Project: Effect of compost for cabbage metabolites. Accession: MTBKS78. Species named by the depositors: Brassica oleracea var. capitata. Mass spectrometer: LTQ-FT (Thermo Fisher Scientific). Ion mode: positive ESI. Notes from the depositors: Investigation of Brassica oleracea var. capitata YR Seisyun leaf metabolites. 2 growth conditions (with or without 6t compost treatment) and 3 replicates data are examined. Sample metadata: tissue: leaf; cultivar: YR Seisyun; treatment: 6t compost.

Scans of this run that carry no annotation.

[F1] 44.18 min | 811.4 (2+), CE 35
# m/z	相対強度
1222.6	65
1221.6	68
1165.6	135
1164.5	173
1065.5	57
994.5	45
801.8	78
793.9	42
793.2	71
788.8	54
788.1	222
737.5	252
736.6	999
723.4	53
722.7	124
681.0	74
680.1	586
666.1	121

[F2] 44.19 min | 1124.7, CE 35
# m/z	相対強度
1106.6	219
1105.6	221
1066.6	879
1065.6	999
995.6	58
994.6	76

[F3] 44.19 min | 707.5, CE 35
# m/z	相対強度
689.4	42
613.6	41
595.5	999

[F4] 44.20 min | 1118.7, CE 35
# m/z	相対強度
1091.8	999
1089.5	349
1075.6	295
1074.6	509
988.5	331
941.4	303
936.6	586
901.8	116
898.6	633
819.3	226
798.3	79
764.5	223
736.8	235
719.8	67
582.1	182
343.3	181

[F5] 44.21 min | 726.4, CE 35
# m/z	相対強度
708.6	318
707.6	449
690.5	107
666.8	176
636.3	92
631.8	280
628.5	361
627.5	721
614.7	113
613.8	999
613.0	214
597.7	137
596.7	149
595.3	299
581.3	265
429.2	128
372.5	138
240.3	90

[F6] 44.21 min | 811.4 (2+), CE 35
# m/z	相対強度
1222.6	48
1221.6	61
1165.5	108
1164.5	150
1066.5	46
1065.6	56
801.7	65
794.0	52
793.1	60
788.9	54
788.1	171
737.5	137
736.6	999
727.6	57
722.7	91
681.0	118
680.1	538
666.1	137

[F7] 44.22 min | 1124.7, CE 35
# m/z	相対強度
1106.7	257
1105.8	77
1096.8	44
1066.7	999
1065.7	443
995.6	81

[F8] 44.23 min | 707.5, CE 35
# m/z	相対強度
613.6	89
595.5	999

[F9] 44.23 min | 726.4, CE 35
# m/z	相対強度
708.6	349
707.6	466
697.9	111
658.1	180
635.4	94
631.6	314
628.5	449
627.4	999
614.6	160
614.0	317
613.3	771
609.5	323
596.5	817
514.2	111
461.5	140
434.3	118
390.3	147
315.4	138

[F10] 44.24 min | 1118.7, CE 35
# m/z	相対強度
1100.6	223
1092.1	999
1091.1	390
1090.3	293
1076.0	151
1008.2	282
962.6	238
956.2	230
940.5	589
938.5	219
906.4	243
904.2	229
879.6	111
833.3	580
779.5	184
776.9	355
584.3	368
517.2	138

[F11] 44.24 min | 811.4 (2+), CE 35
# m/z	相対強度
1222.6	64
1166.6	55
1165.6	206
1164.6	100
1066.6	55
1065.5	58
995.6	49
794.0	51
793.3	65
789.0	89
788.2	251
737.6	306
736.7	999
728.1	56
722.9	123
681.1	137
680.2	496
666.2	92

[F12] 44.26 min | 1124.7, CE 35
# m/z	相対強度
1106.6	265
1105.7	154
1066.7	999
1065.7	688
995.6	68
994.5	58

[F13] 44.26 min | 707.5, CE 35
# m/z	相対強度
689.4	46
613.5	155
595.5	999
594.8	62
521.6	54

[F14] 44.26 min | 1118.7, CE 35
# m/z	相対強度
1100.2	175
1091.6	397
1090.7	130
1089.8	999
1075.7	114
1007.9	127
978.1	204
956.3	222
948.9	117
912.8	214
912.2	555
909.2	229
872.4	151
797.5	153
772.1	131
748.3	481
692.9	212
493.1	243

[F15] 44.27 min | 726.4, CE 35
# m/z	相対強度
708.3	470
707.4	341
698.2	103
690.5	99
640.4	123
631.5	312
628.2	214
627.3	905
614.4	242
613.4	999
612.5	150
610.8	88
595.5	108
543.3	91
425.9	116
372.0	91
334.2	119
242.3	97

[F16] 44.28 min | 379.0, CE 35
# m/z	相対強度
310.9	999
310.0	314

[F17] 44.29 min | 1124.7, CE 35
# m/z	相対強度
1106.6	279
1105.6	114
1096.7	47
1066.6	999
1065.6	545
995.5	62
994.6	44

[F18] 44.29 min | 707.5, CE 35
# m/z	相対強度
613.7	60
595.6	999
521.4	43

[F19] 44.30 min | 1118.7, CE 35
# m/z	相対強度
1089.8	215
1075.7	280
1047.7	261
1009.0	999
978.8	379
975.9	954
962.9	286
926.3	372
877.6	425
830.0	781
794.9	242
766.5	986
749.9	456
652.6	242
600.3	340

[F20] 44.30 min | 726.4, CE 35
# m/z	相対強度
708.8	231
708.1	336
707.3	281
631.6	216
628.5	377
627.4	518
614.4	260
613.4	999
609.4	233
596.1	186
595.3	184
527.6	160
497.3	121
496.1	139
447.3	180
433.3	127
372.5	141
273.1	134

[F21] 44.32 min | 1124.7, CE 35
# m/z	相対強度
1106.6	235
1105.7	228
1066.6	999
1065.7	952
995.7	69
994.6	74

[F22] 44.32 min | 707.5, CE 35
# m/z	相対強度
595.5	999

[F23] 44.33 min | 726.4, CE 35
# m/z	相対強度
708.4	233
707.4	316
695.1	88
689.5	69
675.0	70
632.6	85
631.9	116
628.3	287
627.4	493
614.4	470
613.3	999
612.2	152
611.5	70
609.5	200
596.5	144
587.1	75
561.4	139
518.4	94

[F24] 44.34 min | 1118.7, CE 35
# m/z	相対強度
1099.4	193
1091.8	200
1089.9	182
1082.9	399
1063.7	285
974.7	206
962.8	263
930.7	227
859.6	433
763.4	369
736.6	999
722.4	79
654.6	65
583.4	348

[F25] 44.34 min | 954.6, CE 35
# m/z	相対強度
936.4	610
879.7	167
842.4	222
841.5	414
825.2	307
824.4	771
806.9	180
800.6	268
789.8	193
757.2	337
701.5	282
613.5	999
559.4	277
519.2	180
516.9	186
503.6	167
497.4	226
383.3	322

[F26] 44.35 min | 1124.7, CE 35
# m/z	相対強度
1106.6	260
1105.6	127
1066.6	999
1065.6	524
995.6	70
994.6	41

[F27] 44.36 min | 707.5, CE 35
# m/z	相対強度
689.4	40
613.4	65
595.5	999

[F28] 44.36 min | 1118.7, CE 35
# m/z	相対強度
1101.0	194
1091.6	337
1008.8	214
1007.5	328
993.8	156
962.6	999
956.2	282
910.7	243
877.4	131
799.3	209
747.4	200
660.3	104
656.9	141
529.0	209
521.5	69
512.1	88
477.6	239
453.2	98

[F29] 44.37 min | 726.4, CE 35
# m/z	相対強度
708.8	169
707.9	560
707.1	148
632.4	101
631.5	112
627.4	474
614.7	357
613.5	999
611.5	160
609.5	123
596.2	341
514.3	192
498.0	131
470.3	239
438.8	163
400.2	269
371.4	149
351.2	168

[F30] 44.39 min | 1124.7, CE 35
# m/z	相対強度
1106.7	262
1105.8	87
1066.6	999
1065.7	396
995.7	75
